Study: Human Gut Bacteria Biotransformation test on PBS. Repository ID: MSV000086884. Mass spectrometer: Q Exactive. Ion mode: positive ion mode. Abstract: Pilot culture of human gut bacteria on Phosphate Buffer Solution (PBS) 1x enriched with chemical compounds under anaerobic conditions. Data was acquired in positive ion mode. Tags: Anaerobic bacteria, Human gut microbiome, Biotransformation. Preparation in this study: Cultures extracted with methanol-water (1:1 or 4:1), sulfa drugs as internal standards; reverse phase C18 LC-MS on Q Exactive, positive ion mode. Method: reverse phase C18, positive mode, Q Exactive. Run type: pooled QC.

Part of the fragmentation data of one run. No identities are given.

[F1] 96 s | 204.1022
1) Peak: 98.9753 / 1
2) Peak: 121.0077 / 1
3) Peak: 121.9660 / 1
4) Peak: 145.0077 / 1
5) Peak: 163.0184 / 28
6) Peak: 176.1071 / 23
7) Peak: 180.9963 / 1
8) Peak: 181.0290 / 11
9) Peak: 186.0341 / 3
10) Peak: 204.1022 / 100

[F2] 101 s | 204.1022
1) Peak: 98.9753 / 1
2) Peak: 163.0183 / 11
3) Peak: 176.1072 / 22
4) Peak: 181.0288 / 5
5) Peak: 186.0350 / 1
6) Peak: 204.1021 / 100

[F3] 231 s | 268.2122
1) Peak: 56.9327 / 28
2) Peak: 103.0758 / 37
3) Peak: 227.9393 / 40
4) Peak: 268.2118 / 100

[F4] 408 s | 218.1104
1) Peak: 135.9266 / 1
2) Peak: 153.9370 / 1
3) Peak: 202.0774 / 1
4) Peak: 203.0856 / 21
5) Peak: 218.1092 / 100

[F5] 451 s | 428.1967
1) Peak: 74.0968 / 52
2) Peak: 98.0401 / 3
3) Peak: 243.0883 / 10
4) Peak: 244.0960 / 11
5) Peak: 257.1037 / 10
6) Peak: 259.1194 / 100
7) Peak: 305.0706 / 94
8) Peak: 317.0611 / 3
9) Peak: 323.0824 / 40
10) Peak: 355.1081 / 12

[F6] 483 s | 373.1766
1) Peak: 282.0764 / 21
2) Peak: 282.1057 / 1
3) Peak: 300.0870 / 100
4) Peak: 328.1183 / 20

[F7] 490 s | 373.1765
1) Peak: 282.0763 / 21
2) Peak: 300.0870 / 100
3) Peak: 328.1183 / 17

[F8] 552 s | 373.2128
1) Peak: 74.0968 / 100
2) Peak: 268.0971 / 57
3) Peak: 286.1076 / 22
4) Peak: 300.1233 / 14

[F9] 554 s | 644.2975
1) Peak: 268.0971 / 100
2) Peak: 286.1077 / 31
3) Peak: 300.1234 / 46

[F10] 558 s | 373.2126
1) Peak: 74.0967 / 100
2) Peak: 268.0970 / 58
3) Peak: 286.1075 / 21
4) Peak: 300.1233 / 14

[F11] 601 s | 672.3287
1) Peak: 268.0970 / 100
2) Peak: 286.1076 / 30
3) Peak: 314.1389 / 38

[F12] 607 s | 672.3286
1) Peak: 268.0971 / 100
2) Peak: 286.1077 / 21
3) Peak: 314.1390 / 39
